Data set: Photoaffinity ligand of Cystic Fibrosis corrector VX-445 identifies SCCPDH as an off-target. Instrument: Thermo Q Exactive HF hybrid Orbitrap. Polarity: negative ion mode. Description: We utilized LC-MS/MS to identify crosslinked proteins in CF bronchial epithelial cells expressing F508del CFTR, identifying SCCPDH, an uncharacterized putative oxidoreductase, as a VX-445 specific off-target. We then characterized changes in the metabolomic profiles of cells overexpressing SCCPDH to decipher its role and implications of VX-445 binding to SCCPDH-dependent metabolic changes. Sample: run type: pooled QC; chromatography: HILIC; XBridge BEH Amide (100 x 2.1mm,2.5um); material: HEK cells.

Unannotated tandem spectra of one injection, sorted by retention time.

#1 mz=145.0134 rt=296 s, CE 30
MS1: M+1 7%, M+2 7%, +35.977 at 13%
mz	RelativeIntensity
52.6550	0.574
53.3378	0.608
57.7352	0.576
67.0062	0.698
104.9951	1.000
135.3679	0.748

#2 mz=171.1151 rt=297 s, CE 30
mz	RelativeIntensity
71.9525	0.023
73.0154	0.466
92.9958	0.133
97.0931	0.034
104.9954	0.155
120.9906	0.049
128.9236	0.024
142.9918	0.134
151.0009	0.024
153.0822	0.250
154.0884	1.000
171.1149	0.228

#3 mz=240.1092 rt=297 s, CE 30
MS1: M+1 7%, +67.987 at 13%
mz	RelativeIntensity
73.0155	0.056
154.0884	0.198
172.1215	1.000
191.8765	0.045

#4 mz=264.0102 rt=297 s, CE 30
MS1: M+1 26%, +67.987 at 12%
mz	RelativeIntensity
71.0138	0.162
152.0323	0.071
154.0113	0.064
159.0172	0.034
175.9556	0.053
178.0114	0.118
196.0224	1.000
219.9476	0.089
264.0089	0.130

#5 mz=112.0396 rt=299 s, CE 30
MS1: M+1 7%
mz	RelativeIntensity
50.4812	0.145
68.1038	0.135
68.9957	1.000
70.0298	0.463
70.0398	0.139
87.6827	0.135

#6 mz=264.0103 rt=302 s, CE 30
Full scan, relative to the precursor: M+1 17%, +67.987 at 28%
mz	RelativeIntensity
71.0139	0.222
111.0895	0.043
152.0324	0.102
154.0119	0.075
175.9564	0.049
178.0116	0.184
196.0222	1.000
210.7675	0.060
219.9473	0.135
264.0105	0.088

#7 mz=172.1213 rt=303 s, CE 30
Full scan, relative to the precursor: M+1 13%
mz	RelativeIntensity
63.0454	0.045
73.0154	0.404
152.9971	0.052
154.0882	1.000
172.1213	0.655

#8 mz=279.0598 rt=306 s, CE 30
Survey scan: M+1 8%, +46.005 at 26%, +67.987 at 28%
mz	RelativeIntensity
128.0345	1.000
279.0597	0.137

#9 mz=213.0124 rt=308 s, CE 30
mz	RelativeIntensity
61.9882	1.000
75.0644	0.042
128.0347	0.555
192.9897	0.162

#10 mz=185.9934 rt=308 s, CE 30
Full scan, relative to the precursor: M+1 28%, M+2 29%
mz	RelativeIntensity
53.7525	0.025
55.8639	0.027
64.8077	0.028
70.5939	0.031
78.1664	0.027
90.2167	0.028
96.2932	0.028
126.3185	0.029
128.0347	1.000
166.9921	0.042
177.4271	0.025
185.9959	0.036

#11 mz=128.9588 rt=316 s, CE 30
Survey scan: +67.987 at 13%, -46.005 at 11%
mz	RelativeIntensity
54.6885	1.000
97.8923	0.846

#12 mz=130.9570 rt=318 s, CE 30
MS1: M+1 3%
mz	RelativeIntensity
50.3753	0.754
70.5324	0.836
79.2764	1.000

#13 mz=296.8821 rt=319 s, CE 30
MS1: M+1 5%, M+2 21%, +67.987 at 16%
mz	RelativeIntensity
51.2305	0.034
67.4490	0.031
74.4219	0.035
83.1836	0.037
110.7847	0.042
116.7151	0.041
128.9588	1.000
158.6946	0.035
194.0793	0.041
256.9853	0.053

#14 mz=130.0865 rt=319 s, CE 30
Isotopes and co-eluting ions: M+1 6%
mz	RelativeIntensity
53.4316	0.074
70.5822	0.071
130.0867	1.000

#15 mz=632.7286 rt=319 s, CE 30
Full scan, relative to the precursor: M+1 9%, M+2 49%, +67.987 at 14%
mz	RelativeIntensity
116.1129	0.026
128.9587	1.000
212.9207	0.192
258.1498	0.031
296.8825	0.276
583.7286	0.032
584.1489	0.028

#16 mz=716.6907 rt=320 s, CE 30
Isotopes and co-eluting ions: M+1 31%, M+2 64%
mz	RelativeIntensity
55.9842	0.031
104.1052	0.034
107.8471	0.028
116.1340	0.030
128.9588	1.000
212.9204	0.180
242.1866	0.028
296.8824	0.491
303.3349	0.042
303.3710	0.061
310.7113	0.032
310.7677	0.034
380.8463	0.066

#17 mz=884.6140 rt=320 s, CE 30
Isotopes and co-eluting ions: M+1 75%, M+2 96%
mz	RelativeIntensity
128.9589	1.000
207.9241	0.167
212.9212	0.115
296.8827	0.625
380.8437	0.366
464.8059	0.061
566.7197	0.038
584.4112	0.042

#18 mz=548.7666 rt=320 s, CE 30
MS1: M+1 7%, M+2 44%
mz	RelativeIntensity
103.8684	0.022
128.9587	1.000
175.1033	0.021
212.9197	0.132
296.8816	0.091
345.0819	0.024

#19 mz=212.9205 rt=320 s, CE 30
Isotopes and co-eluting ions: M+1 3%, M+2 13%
mz	RelativeIntensity
52.8418	0.142
92.6106	0.148
128.9587	1.000
158.1853	0.164
192.3372	0.167

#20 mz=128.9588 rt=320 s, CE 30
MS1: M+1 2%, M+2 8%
mz	RelativeIntensity
57.3121	0.806
59.5786	0.768
73.8052	0.801
94.5612	0.799
102.6469	1.000
105.0798	0.912
120.1040	0.864

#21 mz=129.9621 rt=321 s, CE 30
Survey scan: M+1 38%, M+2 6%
mz	RelativeIntensity
50.6238	0.764
57.1815	0.904
77.6562	0.863
115.5407	1.000

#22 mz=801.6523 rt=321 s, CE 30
mz	RelativeIntensity
100.9900	0.077
128.9588	1.000
183.1608	0.077
296.8825	0.281
297.8862	0.098
303.3342	0.098
303.3676	0.103
380.8443	0.133
607.2152	0.083
700.2097	0.085

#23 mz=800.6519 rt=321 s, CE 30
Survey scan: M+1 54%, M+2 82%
mz	RelativeIntensity
72.8895	0.030
128.9588	1.000
177.0508	0.030
212.9211	0.121
296.8820	0.673
380.8429	0.208
464.8014	0.051
468.2122	0.034

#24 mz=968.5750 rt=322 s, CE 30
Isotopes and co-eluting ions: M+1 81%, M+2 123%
mz	RelativeIntensity
128.9590	1.000
171.9692	0.033
212.9210	0.130
268.1517	0.034
296.8826	0.675
303.3636	0.066
380.8439	0.509
452.2044	0.037
464.8051	0.184
504.5560	0.037
548.7694	0.074
603.6072	0.038
621.7280	0.042
773.3716	0.035

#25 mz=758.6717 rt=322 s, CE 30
mz	RelativeIntensity
128.9589	1.000
186.1282	0.287
199.0107	0.254
278.9813	0.291
296.8826	0.461
476.5125	0.286

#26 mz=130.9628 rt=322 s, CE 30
mz	RelativeIntensity
78.5001	1.000
80.2262	0.868
102.7800	0.843
109.5858	0.857

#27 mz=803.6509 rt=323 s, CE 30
mz	RelativeIntensity
108.8423	0.234
128.8716	0.267
128.9589	1.000
194.0815	0.228
296.8813	0.295
767.9124	0.303

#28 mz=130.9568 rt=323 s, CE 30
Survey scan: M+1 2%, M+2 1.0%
mz	RelativeIntensity
58.7443	0.651
68.0351	0.713
70.3390	0.670
83.1542	1.000

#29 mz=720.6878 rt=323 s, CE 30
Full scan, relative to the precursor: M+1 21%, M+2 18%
mz	RelativeIntensity
128.9591	1.000
130.9564	0.215
148.9414	0.140
212.9212	0.118
214.9192	0.147
227.0348	0.112
296.8817	0.168
298.8800	0.279
303.3418	0.170

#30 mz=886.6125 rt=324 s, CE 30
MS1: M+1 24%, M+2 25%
mz	RelativeIntensity
128.9590	1.000
130.9573	0.083
212.9197	0.136
214.9193	0.043
296.8828	0.463
298.8809	0.250
380.8436	0.174
382.8443	0.142
464.8061	0.055
548.7646	0.042
760.9368	0.033

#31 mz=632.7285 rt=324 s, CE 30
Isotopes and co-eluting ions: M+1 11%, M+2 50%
mz	RelativeIntensity
128.9588	1.000
212.9204	0.165
296.8824	0.281

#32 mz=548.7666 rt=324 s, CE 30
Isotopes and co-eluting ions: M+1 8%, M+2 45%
mz	RelativeIntensity
128.9588	1.000
212.9202	0.145
296.8832	0.137

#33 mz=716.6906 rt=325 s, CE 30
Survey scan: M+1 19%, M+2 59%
mz	RelativeIntensity
128.9589	1.000
212.9210	0.156
296.8822	0.470
303.3342	0.030
380.8416	0.077

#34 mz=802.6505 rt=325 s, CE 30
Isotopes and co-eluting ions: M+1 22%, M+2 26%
mz	RelativeIntensity
128.9587	1.000
130.9565	0.089
172.9757	0.026
202.0856	0.033
212.9204	0.144
214.9183	0.057
296.8823	0.518
298.8822	0.191
303.3499	0.072
317.0591	0.027
380.8444	0.133
382.8411	0.096
668.5946	0.029
729.3111	0.033

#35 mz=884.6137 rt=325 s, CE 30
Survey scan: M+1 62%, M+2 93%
mz	RelativeIntensity
128.9588	1.000
204.7692	0.026
212.9210	0.128
219.9511	0.027
296.8823	0.630
364.0720	0.025
380.8445	0.330
464.8044	0.087

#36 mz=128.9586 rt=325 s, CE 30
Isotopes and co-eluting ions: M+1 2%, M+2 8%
mz	RelativeIntensity
50.7959	0.901
53.8233	0.925
55.7198	0.919
57.0994	1.000
57.6905	0.901
77.0142	0.877

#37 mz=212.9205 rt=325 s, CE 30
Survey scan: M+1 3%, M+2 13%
mz	RelativeIntensity
76.4231	0.036
77.4625	0.036
80.5661	0.042
86.1121	0.035
86.5464	0.039
86.5522	0.038
91.7540	0.037
99.1141	0.040
128.9588	1.000

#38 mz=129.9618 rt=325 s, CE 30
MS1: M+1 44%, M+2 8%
mz	RelativeIntensity
50.9945	0.887
55.6530	0.872
57.9924	0.756
59.1581	0.953
70.4002	0.904
90.7234	1.000
104.4633	0.857
127.5088	0.934

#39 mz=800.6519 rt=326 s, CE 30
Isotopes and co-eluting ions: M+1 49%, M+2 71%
mz	RelativeIntensity
101.9716	0.022
128.9588	1.000
209.0398	0.047
212.9209	0.183
296.8825	0.526
380.8433	0.192
464.8094	0.044

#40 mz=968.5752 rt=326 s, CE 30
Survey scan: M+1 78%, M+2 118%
mz	RelativeIntensity
128.9589	1.000
151.0766	0.030
209.8374	0.034
212.9209	0.120
296.8822	0.657
303.3646	0.075
380.8437	0.463
464.8032	0.193
476.1223	0.033
548.7704	0.038
708.9273	0.033

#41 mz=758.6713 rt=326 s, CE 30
mz	RelativeIntensity
128.9590	1.000
193.9563	0.261
296.8831	0.320
550.1425	0.269

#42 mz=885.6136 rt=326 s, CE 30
mz	RelativeIntensity
128.9590	1.000
166.1104	0.095
212.9491	0.150
296.8817	0.362
380.8469	0.182
476.5453	0.099

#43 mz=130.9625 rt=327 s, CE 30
mz	RelativeIntensity
59.4988	0.663
62.6269	0.727
72.5337	0.812
75.7060	1.000
79.3081	0.727
83.2281	0.714
86.8428	0.804
88.1059	0.740
94.6463	0.990
105.4522	0.792
110.7692	0.740
117.8735	0.890

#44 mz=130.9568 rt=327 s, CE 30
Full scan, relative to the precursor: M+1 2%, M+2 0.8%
mz	RelativeIntensity
54.1533	0.997
73.9716	1.000

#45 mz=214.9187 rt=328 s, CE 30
mz	RelativeIntensity
116.1155	0.664
194.9859	0.762
196.1775	0.684
212.1423	1.000

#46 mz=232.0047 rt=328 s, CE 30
mz	RelativeIntensity
52.5396	0.052
54.6256	0.049
84.9797	0.044
148.0431	1.000
155.9524	0.047
205.3784	0.048

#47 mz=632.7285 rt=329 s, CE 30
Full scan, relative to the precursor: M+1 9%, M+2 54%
mz	RelativeIntensity
128.9586	1.000
178.8010	0.032
212.9210	0.178
296.8824	0.270
448.8741	0.031
464.4395	0.037
470.6978	0.034

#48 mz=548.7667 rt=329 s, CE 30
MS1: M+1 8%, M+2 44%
mz	RelativeIntensity
128.9588	1.000
170.7982	0.025
172.8066	0.024
212.9205	0.123
287.0475	0.026
296.8824	0.132
303.3561	0.048
338.2567	0.029
351.7642	0.027
368.8922	0.023
392.4180	0.026

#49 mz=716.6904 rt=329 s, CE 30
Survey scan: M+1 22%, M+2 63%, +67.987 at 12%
mz	RelativeIntensity
128.9587	1.000
173.1958	0.039
212.9207	0.123
296.8820	0.396
303.3571	0.105
314.3305	0.037
380.8429	0.108
508.1834	0.047
667.8697	0.044

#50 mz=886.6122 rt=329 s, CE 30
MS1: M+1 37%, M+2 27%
mz	RelativeIntensity
128.9588	1.000
140.0362	0.075
212.9192	0.093
296.8832	0.495
298.8819	0.204
318.7891	0.080
374.4378	0.076
380.8434	0.244
382.8429	0.110
599.9262	0.083

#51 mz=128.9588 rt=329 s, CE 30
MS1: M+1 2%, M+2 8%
mz	RelativeIntensity
60.1205	0.778
70.4632	0.814
73.3779	1.000
88.2715	0.874
93.7658	0.932
97.6200	0.826
106.3482	0.905

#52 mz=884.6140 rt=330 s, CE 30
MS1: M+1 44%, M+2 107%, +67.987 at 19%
mz	RelativeIntensity
79.9505	0.079
128.9588	1.000
190.8540	0.090
212.9199	0.128
296.8815	0.685
345.2082	0.102
380.8443	0.381
464.8054	0.110
582.8290	0.092

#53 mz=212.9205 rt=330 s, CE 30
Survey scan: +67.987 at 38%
mz	RelativeIntensity
128.9591	1.000
151.9654	0.327
192.9910	0.512

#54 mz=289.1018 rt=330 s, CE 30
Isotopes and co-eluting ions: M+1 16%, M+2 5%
mz	RelativeIntensity
228.9893	1.000
243.1881	0.506
268.9846	0.788

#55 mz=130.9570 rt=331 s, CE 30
mz	RelativeIntensity
51.2365	0.850
71.4589	0.868
80.1496	0.909
85.5666	0.858
121.6284	1.000

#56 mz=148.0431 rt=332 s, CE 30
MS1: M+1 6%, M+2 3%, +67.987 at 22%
mz	RelativeIntensity
76.0958	1.000
91.4387	0.936
115.8862	0.859

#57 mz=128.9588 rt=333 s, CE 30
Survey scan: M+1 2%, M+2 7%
mz	RelativeIntensity
57.8537	0.831
72.0795	0.888
91.2074	1.000
96.9352	0.989

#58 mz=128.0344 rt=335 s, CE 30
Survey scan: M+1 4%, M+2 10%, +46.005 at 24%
mz	RelativeIntensity
55.4328	0.198
56.6702	0.195
58.7317	0.257
80.3520	0.218
84.1233	0.220
85.0843	0.233
128.0348	1.000

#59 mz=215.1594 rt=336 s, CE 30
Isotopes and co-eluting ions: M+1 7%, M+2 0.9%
mz	RelativeIntensity
59.0136	0.503
101.0242	0.040
152.1193	1.000
166.9919	0.022
194.9883	0.024

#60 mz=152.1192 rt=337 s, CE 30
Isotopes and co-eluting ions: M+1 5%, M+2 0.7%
mz	RelativeIntensity
59.0136	1.000
152.1193	0.089
